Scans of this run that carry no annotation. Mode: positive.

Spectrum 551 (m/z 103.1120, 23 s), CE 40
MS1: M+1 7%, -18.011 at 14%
{"data": {"58.065": 0.14,"62.024": 0.40,"71.030": 1.00,"80.036": 0.06,"82.014": 0.31,"84.960": 0.28,"100.025": 0.33}}

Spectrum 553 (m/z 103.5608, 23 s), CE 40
{"data": {"58.066": 0.14,"60.081": 0.06,"62.024": 0.36,"68.983": 0.19,"71.030": 1.00,"72.028": 0.09,"82.014": 0.30,"84.960": 0.22,"86.993": 0.19,"100.025": 0.30}}

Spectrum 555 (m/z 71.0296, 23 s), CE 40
{"data": {"53.003": 0.05,"53.214": 0.03,"55.055": 0.30,"57.058": 0.09,"62.024": 0.28,"62.524": 0.06,"63.023": 0.05,"71.030": 1.00}}

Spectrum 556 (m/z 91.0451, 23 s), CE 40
{"data": {"56.965": 0.21,"62.025": 0.05,"65.039": 0.13,"66.022": 0.04,"71.029": 0.14,"72.938": 0.22,"73.047": 1.00,"74.046": 0.04,"82.014": 0.20}}

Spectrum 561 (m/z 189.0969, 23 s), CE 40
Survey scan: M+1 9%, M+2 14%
{"data": {"68.983": 0.52,"69.983": 0.06,"86.993": 1.00,"87.994": 0.12,"105.003": 0.78,"106.004": 0.09,"123.013": 0.05,"147.050": 0.36,"148.051": 0.06,"165.061": 0.05}}

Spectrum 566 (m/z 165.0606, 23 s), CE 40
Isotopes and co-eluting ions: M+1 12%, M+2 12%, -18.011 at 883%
{"data": {"68.983": 0.50,"86.993": 1.00,"87.994": 0.12,"105.003": 0.70,"106.005": 0.08,"120.080": 0.15,"129.040": 0.06,"147.032": 0.07,"147.052": 0.51,"148.052": 0.08}}

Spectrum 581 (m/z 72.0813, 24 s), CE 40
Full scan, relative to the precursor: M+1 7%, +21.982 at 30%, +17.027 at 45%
{"data": {"55.018": 0.01,"55.055": 0.15,"57.058": 0.01,"61.011": 0.02,"62.990": 0.01,"63.023": 0.01,"72.081": 1.00}}

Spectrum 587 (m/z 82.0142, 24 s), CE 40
{"data": {"55.055": 0.07,"62.024": 0.55,"71.030": 1.00,"80.035": 0.03,"82.014": 0.14}}

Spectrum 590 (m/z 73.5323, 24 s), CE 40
{"data": {"55.055": 0.51,"56.050": 0.06,"56.058": 0.05,"57.034": 0.04,"61.011": 0.10,"62.024": 0.39,"62.525": 0.06,"71.030": 1.00,"71.530": 0.18,"72.028": 0.11}}

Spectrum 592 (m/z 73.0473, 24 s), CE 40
{"data": {"55.018": 0.04,"55.055": 0.62,"56.050": 0.04,"56.058": 0.05,"61.011": 0.14,"62.024": 0.34,"62.525": 0.04,"71.030": 1.00,"71.530": 0.11,"73.047": 0.58}}

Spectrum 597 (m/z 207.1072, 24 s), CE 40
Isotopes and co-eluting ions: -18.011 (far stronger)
{"data": {"68.983": 0.66,"84.081": 0.62,"86.993": 0.97,"90.976": 0.61,"105.003": 0.75,"129.038": 0.17,"147.050": 1.00,"148.051": 0.15,"166.033": 0.14,"173.893": 0.12}}

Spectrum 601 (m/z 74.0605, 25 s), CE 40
{"data": {"56.050": 0.05,"57.034": 0.12,"58.065": 0.04,"62.024": 0.31,"62.525": 0.06,"63.023": 0.04,"71.030": 0.74,"71.530": 0.16,"72.028": 0.11,"74.060": 1.00}}

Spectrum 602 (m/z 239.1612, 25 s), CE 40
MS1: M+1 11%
{"data": {"84.081": 0.03,"178.097": 0.03,"193.108": 0.05,"239.161": 1.00}}

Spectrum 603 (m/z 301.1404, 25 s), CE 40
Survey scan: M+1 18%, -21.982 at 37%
{"data": {"172.978": 0.06,"190.990": 0.12,"222.922": 0.09,"237.058": 0.04,"250.915": 0.10,"265.054": 0.10,"266.043": 0.07,"283.062": 0.28,"284.065": 0.06,"301.144": 1.00}}

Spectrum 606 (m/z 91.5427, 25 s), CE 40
{"data": {"65.039": 0.17,"71.030": 0.10,"72.938": 0.09,"73.047": 1.00,"74.048": 0.06,"80.037": 0.05,"82.014": 0.12}}

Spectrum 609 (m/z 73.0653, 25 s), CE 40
{"data": {"55.055": 0.73,"56.050": 0.04,"56.058": 0.05,"61.011": 0.13,"62.024": 0.35,"62.525": 0.05,"62.990": 0.06,"71.030": 1.00,"71.530": 0.12,"73.065": 0.31}}

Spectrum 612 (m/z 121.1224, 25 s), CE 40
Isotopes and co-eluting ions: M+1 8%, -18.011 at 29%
{"data": {"63.555": 0.86,"114.393": 1.00}}

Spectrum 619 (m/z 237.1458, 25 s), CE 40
{"data": {"63.747": 0.07,"215.287": 0.08,"216.654": 0.14,"237.146": 1.00}}

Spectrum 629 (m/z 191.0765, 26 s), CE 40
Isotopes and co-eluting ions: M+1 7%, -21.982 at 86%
{"data": {"70.980": 0.01,"88.990": 0.02,"105.962": 0.01,"107.001": 0.02,"122.924": 0.11,"149.048": 0.01,"191.076": 1.00}}

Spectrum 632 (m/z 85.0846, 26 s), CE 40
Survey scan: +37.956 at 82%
{"data": {"56.050": 0.10,"57.054": 0.08,"69.070": 0.06,"71.074": 0.18,"85.085": 1.00}}

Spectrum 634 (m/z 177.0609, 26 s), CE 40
{"data": {"62.982": 0.13,"117.988": 0.10,"121.103": 0.05,"125.887": 0.05,"133.037": 0.12,"141.825": 0.05,"159.014": 0.20,"159.999": 0.47,"177.062": 1.00}}

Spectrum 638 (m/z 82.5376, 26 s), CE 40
{"data": {"55.055": 0.06,"62.024": 0.30,"63.023": 0.05,"71.030": 1.00,"72.028": 0.12,"80.035": 0.05}}

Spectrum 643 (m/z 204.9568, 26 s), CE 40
{"data": {"71.073": 0.03,"86.097": 0.27,"146.982": 1.00}}

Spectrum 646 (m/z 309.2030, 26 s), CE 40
{"data": {"112.895": 0.41,"114.893": 0.52,"180.904": 0.49,"182.903": 0.16,"191.077": 0.14,"202.884": 0.29,"214.884": 0.11,"262.841": 0.39,"280.905": 0.11,"309.203": 1.00}}

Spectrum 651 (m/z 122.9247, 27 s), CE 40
{"data": {"58.066": 0.56,"78.063": 1.00,"84.459": 0.53,"87.676": 0.56}}

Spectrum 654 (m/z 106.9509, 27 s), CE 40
{"data": {"59.044": 0.20,"60.045": 1.00,"60.707": 0.20,"79.420": 0.22,"80.080": 0.20}}

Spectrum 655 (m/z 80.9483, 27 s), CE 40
{"data": {"53.039": 0.02,"79.054": 0.02,"80.948": 1.00}}

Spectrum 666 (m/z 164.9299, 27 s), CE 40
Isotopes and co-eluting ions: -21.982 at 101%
{"data": {"62.982": 0.36,"96.922": 0.05,"164.930": 1.00}}

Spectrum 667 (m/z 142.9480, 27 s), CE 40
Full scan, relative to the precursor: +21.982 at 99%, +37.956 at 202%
{"data": {"56.320": 0.07,"58.676": 0.07,"70.702": 0.07,"84.081": 1.00,"111.649": 0.06,"124.938": 0.64,"142.948": 0.38}}

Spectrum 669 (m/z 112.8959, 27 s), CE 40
{"data": {"70.066": 0.01,"73.047": 0.02,"84.081": 0.08,"91.058": 0.01,"93.047": 0.01,"96.951": 0.01,"112.896": 1.00}}

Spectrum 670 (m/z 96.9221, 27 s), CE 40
{"data": {"96.922": 1.00,"97.065": 0.05}}

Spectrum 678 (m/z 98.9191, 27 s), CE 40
{"data": {"58.066": 0.37,"72.045": 1.00,"98.919": 0.86}}

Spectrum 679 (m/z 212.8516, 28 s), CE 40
{"data": {"94.929": 0.05,"96.922": 0.07,"110.071": 0.08,"156.075": 0.02,"212.851": 1.00}}

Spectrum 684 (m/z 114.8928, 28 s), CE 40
{"data": {"70.066": 1.00,"73.047": 0.10,"74.024": 0.08,"91.058": 0.06,"114.893": 0.87}}

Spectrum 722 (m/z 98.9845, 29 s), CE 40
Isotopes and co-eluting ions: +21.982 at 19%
{"data": {"58.066": 0.01,"58.995": 0.01,"72.045": 0.02,"80.974": 0.02,"81.070": 0.01,"98.984": 1.00}}

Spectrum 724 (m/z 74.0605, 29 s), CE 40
{"data": {"56.050": 0.77,"57.034": 0.46,"71.029": 0.05,"74.060": 1.00}}

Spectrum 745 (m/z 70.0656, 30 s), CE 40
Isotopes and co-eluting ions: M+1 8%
{"data": {"68.050": 0.02,"70.066": 1.00}}

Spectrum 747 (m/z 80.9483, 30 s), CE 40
{"data": {"53.002": 0.07,"53.039": 0.20,"79.055": 0.65,"80.948": 1.00}}

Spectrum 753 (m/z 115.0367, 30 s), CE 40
{"data": {"70.065": 1.00}}

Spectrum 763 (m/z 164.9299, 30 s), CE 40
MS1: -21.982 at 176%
{"data": {"62.982": 0.39,"70.066": 0.13,"86.993": 0.02,"95.049": 0.04,"105.044": 0.02,"116.071": 0.02,"119.049": 0.04,"123.045": 0.08,"147.046": 0.02,"164.930": 1.00}}

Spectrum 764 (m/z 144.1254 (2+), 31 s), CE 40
{"data": {"58.066": 0.12,"72.045": 0.09,"72.081": 0.58,"84.045": 0.08,"84.081": 0.33,"100.076": 1.00,"112.113": 0.08,"113.030": 0.09,"171.149": 0.10,"188.176": 0.06}}

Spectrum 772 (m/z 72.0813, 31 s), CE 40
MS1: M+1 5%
{"data": {"53.039": 0.05,"55.055": 1.00,"56.050": 0.05,"56.058": 0.04,"57.058": 0.29,"72.081": 0.84}}

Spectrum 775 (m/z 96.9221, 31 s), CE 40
{"data": {"67.055": 0.10,"68.050": 0.11,"69.034": 0.14,"69.070": 0.14,"70.066": 0.32,"80.094": 0.12,"96.922": 1.00}}

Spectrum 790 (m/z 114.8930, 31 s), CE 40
{"data": {"70.066": 1.00}}

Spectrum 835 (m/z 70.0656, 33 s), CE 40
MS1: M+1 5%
{"data": {"68.050": 0.02,"70.066": 1.00}}

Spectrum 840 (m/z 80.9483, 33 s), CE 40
{"data": {"53.039": 0.25,"54.034": 0.07,"56.965": 0.05,"79.054": 0.67,"80.948": 1.00}}

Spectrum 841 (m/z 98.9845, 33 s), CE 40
{"data": {"72.045": 0.01,"80.974": 0.02,"98.984": 1.00}}

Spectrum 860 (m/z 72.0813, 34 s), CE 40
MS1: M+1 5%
{"data": {"53.039": 0.06,"55.055": 1.00,"56.050": 0.05,"56.058": 0.04,"57.058": 0.32,"72.081": 0.88}}

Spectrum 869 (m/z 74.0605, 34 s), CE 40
{"data": {"56.050": 0.61,"57.034": 0.32,"57.062": 0.02,"71.030": 0.02,"74.060": 1.00}}

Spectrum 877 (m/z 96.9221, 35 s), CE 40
{"data": {"55.018": 0.50,"55.055": 0.70,"56.966": 0.65,"69.034": 0.39,"69.071": 0.75,"70.029": 0.34,"70.066": 0.72,"79.055": 0.74,"95.052": 0.29,"96.922": 1.00}}

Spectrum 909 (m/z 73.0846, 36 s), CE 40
{"data": {"54.043": 0.03,"55.055": 0.40,"56.050": 0.28,"56.058": 1.00,"57.034": 0.13,"57.058": 0.06,"58.061": 0.19,"61.011": 0.06,"73.085": 0.71}}

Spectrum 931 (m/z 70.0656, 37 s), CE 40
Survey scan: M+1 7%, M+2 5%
{"data": {"68.050": 0.02,"70.066": 1.00}}

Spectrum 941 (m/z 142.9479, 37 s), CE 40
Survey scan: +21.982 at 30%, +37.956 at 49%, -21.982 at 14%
{"data": {"58.065": 0.30,"60.045": 0.31,"72.081": 0.66,"84.044": 0.25,"84.081": 0.81,"98.060": 0.28,"100.076": 1.00,"124.937": 0.57,"142.949": 0.54}}

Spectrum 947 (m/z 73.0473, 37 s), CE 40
{"data": {"53.039": 0.04,"55.055": 1.00,"56.050": 0.26,"56.058": 0.75,"57.034": 0.13,"57.058": 0.10,"58.061": 0.15,"61.011": 0.16,"62.990": 0.06,"73.047": 0.68}}

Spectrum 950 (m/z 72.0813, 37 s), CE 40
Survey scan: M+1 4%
{"data": {"53.039": 0.04,"55.055": 1.00,"56.050": 0.05,"56.058": 0.04,"57.058": 0.28,"72.081": 0.78}}

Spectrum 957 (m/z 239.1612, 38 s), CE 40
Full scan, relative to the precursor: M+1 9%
{"data": {"50.910": 0.04,"63.959": 0.04,"180.903": 0.22,"217.754": 0.06,"239.161": 1.00}}

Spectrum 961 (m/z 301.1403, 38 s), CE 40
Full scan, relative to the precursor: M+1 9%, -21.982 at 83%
{"data": {"70.066": 0.11,"84.045": 0.05,"138.965": 0.05,"156.973": 0.06,"180.905": 0.23,"182.990": 0.12,"228.996": 0.13,"301.140": 1.00}}

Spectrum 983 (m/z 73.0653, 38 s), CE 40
{"data": {"53.039": 0.05,"55.055": 1.00,"56.050": 0.22,"56.058": 0.54,"57.034": 0.12,"57.058": 0.04,"58.061": 0.09,"61.011": 0.17,"62.990": 0.05,"73.065": 0.49}}

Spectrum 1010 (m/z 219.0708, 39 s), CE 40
{"data": {"56.966": 0.11,"68.983": 0.21,"72.081": 0.17,"113.009": 0.45,"131.019": 1.00,"132.021": 0.14,"159.014": 0.64,"177.024": 0.75,"178.027": 0.12,"205.159": 0.11}}

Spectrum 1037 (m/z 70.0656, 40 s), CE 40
{"data": {"53.003": 0.01,"56.026": 0.01,"68.050": 0.02,"70.066": 1.00}}

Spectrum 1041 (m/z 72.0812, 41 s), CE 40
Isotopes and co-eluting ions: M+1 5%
{"data": {"53.039": 0.05,"55.055": 1.00,"56.050": 0.04,"56.058": 0.04,"57.058": 0.27,"72.081": 0.80}}

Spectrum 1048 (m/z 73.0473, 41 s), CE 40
{"data": {"53.039": 0.05,"55.055": 1.00,"56.050": 0.11,"56.058": 0.70,"57.034": 0.05,"57.058": 0.09,"58.061": 0.11,"61.011": 0.14,"62.990": 0.04,"73.047": 0.60}}

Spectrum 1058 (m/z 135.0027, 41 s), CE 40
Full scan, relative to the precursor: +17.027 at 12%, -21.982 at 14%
{"data": {"63.007": 0.06,"79.055": 0.04,"89.022": 0.07,"91.054": 1.00,"107.049": 0.09,"107.086": 0.03,"118.065": 0.05,"119.049": 0.42,"131.020": 0.03}}

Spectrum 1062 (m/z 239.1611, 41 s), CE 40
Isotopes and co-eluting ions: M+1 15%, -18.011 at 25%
{"data": {"126.003": 0.05,"136.076": 0.05,"180.903": 0.07,"211.030": 0.06,"239.161": 1.00}}

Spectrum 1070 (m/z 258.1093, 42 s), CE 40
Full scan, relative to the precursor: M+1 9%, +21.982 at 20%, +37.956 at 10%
{"data": {"60.081": 0.08,"86.097": 0.16,"104.107": 1.00,"105.110": 0.04,"125.000": 0.25,"184.073": 0.13,"258.109": 0.36}}

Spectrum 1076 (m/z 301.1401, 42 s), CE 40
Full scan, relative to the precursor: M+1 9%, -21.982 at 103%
{"data": {"70.066": 0.19,"138.965": 0.09,"156.975": 0.17,"164.979": 0.08,"180.904": 0.06,"182.990": 0.39,"210.985": 0.12,"228.995": 0.22,"283.048": 0.06,"301.139": 1.00}}

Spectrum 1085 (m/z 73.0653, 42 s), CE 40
{"data": {"53.039": 0.05,"55.018": 0.05,"55.055": 1.00,"56.050": 0.11,"56.058": 0.81,"57.034": 0.05,"57.058": 0.07,"58.061": 0.14,"61.011": 0.14,"73.065": 0.37}}

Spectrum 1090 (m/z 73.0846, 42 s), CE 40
{"data": {"53.039": 0.04,"55.018": 0.04,"55.055": 1.00,"56.058": 0.85,"57.034": 0.06,"57.058": 0.04,"58.042": 0.04,"58.061": 0.14,"61.011": 0.16,"73.085": 0.55}}

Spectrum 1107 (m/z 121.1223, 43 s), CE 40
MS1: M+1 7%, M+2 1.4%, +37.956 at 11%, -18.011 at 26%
{"data": {"58.996": 0.41,"65.039": 0.65,"76.022": 1.00,"79.054": 0.36,"91.054": 0.66,"93.070": 0.87,"103.055": 0.60,"105.070": 0.37}}

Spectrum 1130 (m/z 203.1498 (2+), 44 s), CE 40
{"data": {"60.081": 0.15,"70.065": 0.03,"85.029": 1.00,"112.112": 0.05,"129.138": 0.06,"144.102": 0.03,"145.049": 0.14,"203.149": 0.07}}

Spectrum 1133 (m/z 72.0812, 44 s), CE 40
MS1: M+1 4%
{"data": {"53.039": 0.04,"55.055": 1.00,"56.050": 0.04,"56.058": 0.03,"57.058": 0.24,"72.081": 0.70}}

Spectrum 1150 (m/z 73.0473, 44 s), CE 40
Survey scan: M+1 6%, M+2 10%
{"data": {"53.039": 0.04,"55.018": 0.04,"55.055": 1.00,"56.050": 0.09,"56.058": 0.26,"57.034": 0.03,"58.061": 0.04,"61.011": 0.15,"62.990": 0.03,"73.047": 0.69}}

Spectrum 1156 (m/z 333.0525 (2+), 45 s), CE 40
{"data": {"70.065": 0.04,"97.029": 0.22,"123.055": 0.37,"124.039": 0.79,"125.042": 0.05,"136.061": 1.00,"137.064": 0.06,"232.082": 0.05,"348.069": 0.06,"428.037": 0.11}}

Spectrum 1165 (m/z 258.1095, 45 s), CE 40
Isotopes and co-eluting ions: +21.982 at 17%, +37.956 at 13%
{"data": {"60.081": 0.08,"84.045": 0.05,"86.097": 0.18,"104.107": 1.00,"123.055": 0.06,"125.000": 0.23,"137.046": 0.07,"184.073": 0.13,"213.207": 0.05,"258.109": 0.37}}

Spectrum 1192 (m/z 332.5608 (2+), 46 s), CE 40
{"data": {"70.066": 0.05,"97.029": 0.20,"123.055": 0.61,"124.039": 0.59,"136.062": 1.00,"137.065": 0.06,"232.084": 0.06,"348.068": 0.05,"350.069": 0.05,"428.036": 0.15}}

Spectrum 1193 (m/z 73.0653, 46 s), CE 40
{"data": {"53.039": 0.04,"55.018": 0.05,"55.055": 1.00,"56.050": 0.13,"56.058": 0.26,"57.034": 0.06,"58.042": 0.06,"61.011": 0.18,"71.029": 0.04,"73.065": 0.42}}

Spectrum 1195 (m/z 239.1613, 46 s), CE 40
{"data": {"73.047": 0.06,"97.029": 0.16,"156.975": 0.06,"239.161": 1.00}}

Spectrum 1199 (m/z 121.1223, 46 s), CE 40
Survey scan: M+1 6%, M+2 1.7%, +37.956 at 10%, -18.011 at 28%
{"data": {"65.039": 0.59,"76.022": 0.80,"91.054": 0.64,"93.070": 1.00,"95.049": 0.47,"103.054": 0.67,"105.070": 0.34,"107.073": 0.31}}

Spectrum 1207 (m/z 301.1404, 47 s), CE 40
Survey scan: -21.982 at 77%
{"data": {"70.065": 0.23,"127.027": 0.04,"156.975": 0.06,"182.991": 0.11,"228.996": 0.11,"301.140": 1.00}}

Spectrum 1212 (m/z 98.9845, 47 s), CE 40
{"data": {"79.055": 0.01,"80.974": 0.01,"81.070": 0.02,"98.984": 1.00}}

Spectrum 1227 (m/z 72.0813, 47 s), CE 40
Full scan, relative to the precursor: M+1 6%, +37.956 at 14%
{"data": {"53.039": 0.04,"55.055": 1.00,"56.050": 0.04,"56.058": 0.03,"57.058": 0.23,"61.011": 0.03,"72.081": 0.67}}

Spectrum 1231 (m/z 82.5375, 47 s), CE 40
{"data": {"53.003": 0.05,"53.039": 0.04,"55.055": 0.91,"62.024": 0.41,"63.023": 0.04,"71.030": 1.00,"72.028": 0.14,"80.035": 0.06,"80.058": 0.03}}

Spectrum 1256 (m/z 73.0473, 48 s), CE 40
{"data": {"53.039": 0.05,"55.018": 0.05,"55.055": 1.00,"56.050": 0.13,"56.058": 0.19,"57.034": 0.05,"61.011": 0.14,"62.990": 0.04,"71.029": 0.06,"73.047": 0.69}}

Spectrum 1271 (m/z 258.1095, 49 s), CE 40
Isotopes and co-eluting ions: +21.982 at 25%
{"data": {"60.081": 0.09,"70.066": 0.03,"86.097": 0.19,"104.107": 1.00,"105.110": 0.05,"123.055": 0.18,"125.000": 0.23,"137.046": 0.15,"184.073": 0.12,"258.109": 0.39}}

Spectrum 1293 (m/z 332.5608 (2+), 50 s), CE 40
{"data": {"97.029": 0.19,"106.029": 0.05,"123.055": 0.92,"124.039": 0.28,"124.059": 0.05,"136.062": 1.00,"137.065": 0.05,"232.083": 0.06,"348.069": 0.06,"428.039": 0.14}}

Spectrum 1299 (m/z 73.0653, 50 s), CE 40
{"data": {"55.018": 0.04,"55.055": 1.00,"56.050": 0.12,"56.058": 0.15,"57.034": 0.08,"61.011": 0.17,"62.024": 0.04,"62.990": 0.05,"71.029": 0.09,"73.065": 0.42}}

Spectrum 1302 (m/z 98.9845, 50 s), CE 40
{"data": {"79.055": 0.01,"80.974": 0.02,"81.070": 0.02,"98.984": 1.00}}

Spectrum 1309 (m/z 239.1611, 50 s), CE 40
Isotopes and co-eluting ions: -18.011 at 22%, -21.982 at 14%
{"data": {"79.923": 0.07,"84.961": 0.08,"119.052": 0.08,"156.976": 0.07,"170.030": 0.09,"239.161": 1.00}}

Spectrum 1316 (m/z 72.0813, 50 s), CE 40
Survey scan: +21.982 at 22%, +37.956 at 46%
{"data": {"53.039": 0.04,"55.055": 1.00,"57.058": 0.20,"61.011": 0.04,"72.081": 0.61}}

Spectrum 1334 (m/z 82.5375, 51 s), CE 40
{"data": {"53.039": 0.03,"55.055": 0.54,"62.024": 0.36,"63.023": 0.05,"71.030": 1.00,"72.028": 0.13,"80.035": 0.03}}

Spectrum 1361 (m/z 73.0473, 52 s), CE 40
{"data": {"55.018": 0.05,"55.055": 1.00,"56.050": 0.16,"56.058": 0.14,"57.034": 0.08,"61.011": 0.16,"62.025": 0.05,"62.990": 0.05,"71.030": 0.12,"73.047": 0.72}}

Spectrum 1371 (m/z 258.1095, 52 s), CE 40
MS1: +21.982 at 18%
{"data": {"60.082": 0.09,"70.065": 0.07,"86.097": 0.16,"104.107": 1.00,"105.111": 0.04,"123.055": 0.20,"125.000": 0.24,"137.046": 0.18,"184.072": 0.12,"258.109": 0.37}}

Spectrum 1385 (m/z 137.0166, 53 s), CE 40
{"data": {"82.040": 0.11,"94.040": 0.57,"110.035": 1.00,"119.035": 0.92}}

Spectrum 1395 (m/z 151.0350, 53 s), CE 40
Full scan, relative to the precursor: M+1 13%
{"data": {"56.050": 0.19,"68.983": 0.45,"82.014": 0.44,"86.993": 0.26,"100.024": 0.40,"110.009": 0.32,"128.019": 1.00,"129.020": 0.13,"134.034": 0.12,"135.029": 0.18}}

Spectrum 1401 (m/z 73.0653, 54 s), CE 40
{"data": {"53.039": 0.04,"55.055": 1.00,"56.050": 0.15,"56.058": 0.10,"57.034": 0.07,"61.011": 0.16,"62.024": 0.07,"62.990": 0.06,"71.030": 0.18,"73.065": 0.41}}

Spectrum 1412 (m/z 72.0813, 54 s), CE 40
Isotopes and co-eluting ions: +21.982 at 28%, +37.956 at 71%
{"data": {"53.039": 0.04,"55.055": 1.00,"57.058": 0.18,"61.011": 0.05,"72.081": 0.62}}

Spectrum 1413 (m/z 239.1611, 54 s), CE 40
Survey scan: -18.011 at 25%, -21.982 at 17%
{"data": {"129.101": 0.07,"136.077": 0.08,"137.045": 0.11,"170.031": 0.08,"211.031": 0.10,"229.042": 0.12,"239.161": 1.00}}

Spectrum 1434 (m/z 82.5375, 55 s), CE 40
{"data": {"55.055": 0.33,"62.024": 0.38,"63.023": 0.04,"71.030": 1.00,"72.028": 0.14,"80.035": 0.04}}

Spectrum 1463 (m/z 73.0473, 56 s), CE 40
{"data": {"55.018": 0.04,"55.055": 1.00,"56.050": 0.12,"56.058": 0.10,"57.034": 0.07,"58.042": 0.04,"61.011": 0.14,"62.024": 0.06,"71.030": 0.18,"73.047": 0.62}}

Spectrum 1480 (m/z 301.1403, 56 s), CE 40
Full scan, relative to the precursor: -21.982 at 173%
{"data": {"70.066": 0.54,"156.975": 0.10,"180.903": 0.11,"301.139": 1.00}}

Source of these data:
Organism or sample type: Homo sapiens
MS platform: Thermo Q Exactive HF-X Orbitrap
Run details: material: gastric cancer cells; strain: SNU-668 Erastin-resistant; method: positive ion mode; genotype: non-targeting control shRNA; sample source: NC2; treatment: Control
Dataset: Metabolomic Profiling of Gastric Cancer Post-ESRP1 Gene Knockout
